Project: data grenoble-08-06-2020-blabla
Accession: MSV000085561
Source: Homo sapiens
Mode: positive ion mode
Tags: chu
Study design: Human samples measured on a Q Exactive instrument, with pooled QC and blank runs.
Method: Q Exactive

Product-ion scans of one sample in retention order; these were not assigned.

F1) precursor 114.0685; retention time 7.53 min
# big peaks
114.0683
# mid-size peaks
72.9390	86.0732
# small peaks
68.0514	91.0031	90.9498	104.0839	86.0620	72.0463	72.0827	83.0875	70.0668	108.9600	79.0563	100.0082	69.0715	69.9083

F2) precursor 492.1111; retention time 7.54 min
# big peaks
492.1107	72.0827	246.9288
# mid-size peaks
421.0360
# small peaks
201.0943	58.0669	159.0469

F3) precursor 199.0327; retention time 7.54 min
# big peaks
125.0047	158.0054	106.9940	176.0163
# mid-size peaks
97.0096	74.0983	78.9990
# small peaks
148.0210	146.9639	128.9530	130.0101	100.0778

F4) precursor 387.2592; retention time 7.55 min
# big peaks
387.2587
# mid-size peaks
369.2481	351.2370
# small peaks
145.1038	95.0874	55.0558	81.0716	346.0139	227.1460	157.1038	245.1577	123.0830	261.1888	125.0984	197.1349	119.0877	143.0880	171.1198

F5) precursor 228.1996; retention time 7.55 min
# big peaks
181.9539	163.9429	95.0876	55.9362	186.9591	146.9638	175.1509	81.0718	128.9530	109.1033	67.0561	83.0876
# mid-size peaks
204.9700	105.9368	55.0560	123.9476	193.1617	90.9498

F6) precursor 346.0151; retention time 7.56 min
# big peaks
85.0304	302.0244	112.1017	346.0148
# mid-size peaks
86.0337	70.0671
# small peaks
97.0782	60.0825	71.9312	72.9390	90.9496	99.0939	157.0086	132.9478	116.9530	99.9502

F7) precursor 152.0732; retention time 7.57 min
# big peaks
152.0730	110.0621	88.0062	97.0116	111.0223
# mid-size peaks
115.9662	133.9768
# small peaks
100.0162	138.9820	79.0006	87.0063	106.0170	116.9739	120.0279

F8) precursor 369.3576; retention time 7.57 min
# big peaks
369.3571
# mid-size peaks
95.0876	147.1192	81.0719	109.1033	161.1351	67.0560	107.0876	135.1191	105.0719	119.0877	93.0720	85.0304
# small peaks
83.0875	69.0719	121.1034	175.1507	91.0562

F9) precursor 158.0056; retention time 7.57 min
# big peaks
125.0048	97.0097
# mid-size peaks
106.9941	148.0209	78.9990
# small peaks
130.0102	120.0258

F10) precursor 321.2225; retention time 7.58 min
# big peaks
196.1364	122.0986	321.2223
# mid-size peaks
83.0875
# small peaks
164.1097	126.0936	55.0560	247.1844	136.1144

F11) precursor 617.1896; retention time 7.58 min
# big peaks
617.1890	558.1753	499.1607
# mid-size peaks
498.1542
# small peaks
72.0826	484.1371	557.1724	73.0861

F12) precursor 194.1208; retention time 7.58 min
# big peaks
194.1207	135.0463
# mid-size peaks
58.0669
# small peaks
107.0512	170.9755	141.9730	120.0831	111.9704	138.0687

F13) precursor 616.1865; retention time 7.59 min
# big peaks
616.1862	557.1723	498.1580
# mid-size peaks
72.0827	497.1501
# small peaks
483.1345	249.0585	58.0669

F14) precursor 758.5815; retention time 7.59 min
# big peaks
184.0764	758.5811	86.0984
# mid-size peaks
125.0021
# small peaks
60.0826

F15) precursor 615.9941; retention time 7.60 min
# big peaks
557.1723	498.1578	615.9951
# mid-size peaks
72.0827	497.1500	483.1339
# small peaks
249.0588

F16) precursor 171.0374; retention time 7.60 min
# big peaks
148.0209	97.0097	89.0729	72.0463	120.0257	130.0102
# mid-size peaks
78.9990	148.9794	83.0875	171.0370	55.0559
# small peaks
130.9686	107.9523	89.9419

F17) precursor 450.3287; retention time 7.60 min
# big peaks
414.3065	432.3175	76.0412
# mid-size peaks
450.3280	339.2734	201.1669	321.2628	107.0877	81.0718	158.0838	175.1509	95.0876	133.1034	161.1351	147.1192	121.1034
# small peaks
119.0878	135.1191

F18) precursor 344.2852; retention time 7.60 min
# big peaks
85.0304	344.2847
# mid-size peaks
60.0826

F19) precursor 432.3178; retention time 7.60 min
# big peaks
414.3065	432.3174
# mid-size peaks
76.0412	339.2734
# small peaks
107.0876	81.0718	95.0876	201.1670	321.2625	93.0719	133.1034	119.0877	121.1034	147.1192	161.1350	135.1191	105.0720	158.0838

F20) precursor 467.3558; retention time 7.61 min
# big peaks
450.3282	432.3175	414.3065
# mid-size peaks
76.0412	339.2738	321.2631	158.0837	107.0875	201.1672	81.0719	161.1351
# small peaks
215.1822	135.1188	175.1509	147.1190	121.1035	95.0876	133.1035

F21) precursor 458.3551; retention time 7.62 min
# big peaks
458.3545	85.0304
# mid-size peaks
60.0826
# small peaks
315.2575	95.0874	144.1045

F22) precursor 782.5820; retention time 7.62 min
# big peaks
184.0764	782.5810	86.0984
# mid-size peaks
125.0020
# small peaks
60.0826

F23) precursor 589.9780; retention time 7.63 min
# big peaks
372.8275	589.9777	546.9347
# mid-size peaks
201.0943	159.0467	217.9258
# small peaks
131.0515	260.9090	232.9132

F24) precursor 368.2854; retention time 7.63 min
# big peaks
85.0304	368.2853
# mid-size peaks
60.0826
# small peaks
95.0876	81.0718	109.1034	67.0562

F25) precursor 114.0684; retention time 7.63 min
# big peaks
114.0683
# mid-size peaks
72.9390	86.0732	68.0513
# small peaks
91.0031	90.9499	104.0842	72.0462	86.0621	58.0668	100.0079	70.0672	69.0718	83.0877	96.0462	90.0028

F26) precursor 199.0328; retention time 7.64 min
# big peaks
125.0048	158.0055	106.9941	176.0163
# mid-size peaks
97.0097	74.0984
# small peaks
148.0208	78.9990	128.9530	130.0101	146.9638	100.0778

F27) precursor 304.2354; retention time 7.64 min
# big peaks
287.2085
# mid-size peaks
61.0125	69.0718	304.2354	191.1824	209.1931	83.0875
# small peaks
57.0717	81.0718	97.1032	55.0560	135.1190	95.0876	113.0619	109.1033	121.1033	93.0718	71.0874

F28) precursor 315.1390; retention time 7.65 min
# big peaks
164.0733	273.0912	315.1389
# small peaks
297.1284	253.1377	229.1015	271.1487	279.1171	138.0572

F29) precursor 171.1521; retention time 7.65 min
# big peaks
148.0209	97.0097	171.1519	89.0729	120.0257	72.0463	130.0101	148.9795
# mid-size peaks
78.9990	83.0875	130.9686
# small peaks
125.9631	55.0560	89.9419	107.9526	143.0420

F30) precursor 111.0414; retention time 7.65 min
# big peaks
88.0062	97.0116	87.0061
# mid-size peaks
99.0157
# small peaks
96.0114	78.0007	106.0168	100.0133	68.0513	83.0624

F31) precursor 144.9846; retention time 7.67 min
# big peaks
121.9683	99.0461	62.9308
# mid-size peaks
127.0412	144.9845	71.0510
# small peaks
93.0386	122.0215	81.0354	57.0352	85.0304	103.9578

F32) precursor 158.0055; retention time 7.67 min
# big peaks
125.0047	97.0097
# mid-size peaks
106.9940	102.0934	148.0209	78.9989
# small peaks
57.0716	120.0258	130.0101

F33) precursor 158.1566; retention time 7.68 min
# big peaks
125.0047	158.1565	97.0097
# mid-size peaks
106.9940	102.0934	148.0209	78.9989
# small peaks
57.0716	55.9361	120.0258	130.0102	146.9637

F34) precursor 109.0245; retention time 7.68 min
# big peaks
86.0084	87.0060
# mid-size peaks
95.0136
# small peaks
98.0154	77.0030	74.9995	67.0560	109.0245

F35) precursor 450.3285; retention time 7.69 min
# big peaks
432.3172	414.3066	450.3291	85.0304
# mid-size peaks
76.0412	339.2733	321.2619	81.0717	158.0836	201.1668
# small peaks
215.1832	147.1189	93.0718	121.1034	161.1349	95.0875	133.1034	119.0876

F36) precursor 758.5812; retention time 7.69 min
# big peaks
184.0764	758.5807	86.0984
# mid-size peaks
125.0020
# small peaks
60.0826

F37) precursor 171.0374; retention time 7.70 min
# big peaks
148.0208	97.0097	89.0729	72.0463	120.0257	130.0101
# mid-size peaks
148.9795	78.9989	83.0875
# small peaks
171.0370	55.0560	130.9687	125.9635	89.9418	143.0420	88.9545

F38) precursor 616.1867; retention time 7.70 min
# big peaks
616.1862	557.1724	498.1580
# mid-size peaks
497.1503
# small peaks
483.1331	72.0828

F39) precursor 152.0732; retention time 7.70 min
# big peaks
152.0730	88.0062	110.0621	97.0116	111.0223
# mid-size peaks
115.9662	133.9769
# small peaks
100.0165	79.0007	138.9823	87.0061	106.0169	116.9739

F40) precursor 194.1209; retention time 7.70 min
# big peaks
194.1207	135.0463
# mid-size peaks
58.0669
# small peaks
107.0514	170.9753	111.9705	141.9731	129.9814

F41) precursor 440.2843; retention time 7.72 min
# big peaks
440.2843	104.1091	184.0763	86.0984
# mid-size peaks
125.0020	60.0825
# small peaks
257.2159	422.2710	71.0873

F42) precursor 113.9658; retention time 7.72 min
# big peaks
72.9390	86.0732	68.0513	90.9496	91.0029
# mid-size peaks
104.0839	113.9658	70.0669	72.0461	108.9600	69.0718	100.0078
# small peaks
83.0875	81.9977	79.0562	96.0828	58.0669	103.0118

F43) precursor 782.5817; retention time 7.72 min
# big peaks
184.0763	782.5806	86.0984
# mid-size peaks
125.0020
# small peaks
60.0825	71.0748

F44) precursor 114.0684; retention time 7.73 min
# big peaks
114.0686
# mid-size peaks
72.9390	86.0733
# small peaks
68.0513	90.9498	91.0031	104.0839	86.0622	72.0462	100.0083	70.0670	69.0718	83.0874	86.0987	81.9981	96.0831	72.0827	108.9604

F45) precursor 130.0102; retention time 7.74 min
# big peaks
97.0096	84.0827	120.0257
# mid-size peaks
84.0463	78.9989
# small peaks
85.0088	108.0250

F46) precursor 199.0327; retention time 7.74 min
# big peaks
125.0047	158.0054	106.9940	176.0162
# mid-size peaks
97.0096	74.0983
# small peaks
148.0209	78.9989	128.9529	100.0778	146.9639	130.0102

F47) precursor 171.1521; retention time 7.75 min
# big peaks
148.0209	97.0096	171.1519	89.0729	120.0257	72.0463	130.0100	148.9794
# mid-size peaks
78.9990	83.0875	130.9687
# small peaks
55.0559	89.9420	107.9524	125.9633	102.0151	143.0420

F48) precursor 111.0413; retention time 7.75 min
# big peaks
88.0061	97.0115	87.0060
# mid-size peaks
99.0154	96.0114
# small peaks
106.0166	78.0007

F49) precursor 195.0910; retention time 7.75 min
# big peaks
195.0907	138.0683
# small peaks
113.9659	131.9766	89.0616	136.0496	109.9608	110.0734	72.9390	154.9924	172.9799	135.0463	149.9642	58.0669	112.9688	125.9663	68.9445	171.9619

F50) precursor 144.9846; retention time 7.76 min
# big peaks
121.9683	99.0461
# mid-size peaks
62.9308	144.9845	71.0510	127.0410
# small peaks
103.9578	122.0213	81.0354	93.0388

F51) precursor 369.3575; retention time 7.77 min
# big peaks
369.3571
# mid-size peaks
147.1191	95.0876	81.0718	109.1032	161.1351	135.1190	69.0716
# small peaks
107.0876	67.0560	119.0875	105.0720	121.1034	93.0718	83.0874	133.1033	149.1347	55.0558

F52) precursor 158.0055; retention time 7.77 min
# big peaks
125.0047	97.0097
# mid-size peaks
106.9940	148.0209	78.9989
# small peaks
130.0102	120.0258

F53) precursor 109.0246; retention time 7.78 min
# big peaks
86.0084	87.0060
# mid-size peaks
95.0137	98.0155
# small peaks
77.0029	74.9996	67.0561	96.0113

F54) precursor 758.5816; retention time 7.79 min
# big peaks
184.0764	758.5808	86.0984
# mid-size peaks
125.0020
# small peaks
60.0826

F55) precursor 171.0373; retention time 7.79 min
# big peaks
148.0208	97.0097	89.0729	72.0463	120.0257	130.0101
# mid-size peaks
148.9794	83.0874	78.9990
# small peaks
171.0375	55.0559	125.9637	130.9689	143.0421	107.9523	89.9417

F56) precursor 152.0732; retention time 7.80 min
# big peaks
88.0062	152.0730	110.0621	97.0116	111.0223
# mid-size peaks
115.9661	133.9767	100.0164
# small peaks
79.0007	138.9823	87.0059	116.9742	106.0169	120.0273

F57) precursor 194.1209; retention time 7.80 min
# big peaks
194.1206	135.0462
# mid-size peaks
58.0669
# small peaks
107.0513	170.9756	141.9727	111.9705	82.9351	138.0683

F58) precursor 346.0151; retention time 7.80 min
# big peaks
73.0303	302.0241	112.1016
# mid-size peaks
346.0145	70.0670
# small peaks
57.0716	97.0779	99.0938	72.9391	90.9496

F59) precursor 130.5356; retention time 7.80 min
# big peaks
97.0097	84.0827	120.0257
# mid-size peaks
84.0463	78.9990
# small peaks
108.0251	85.0088

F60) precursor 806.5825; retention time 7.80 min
# big peaks
184.0763	806.5800	86.0984
# mid-size peaks
125.0019
# small peaks
60.0826	71.0747
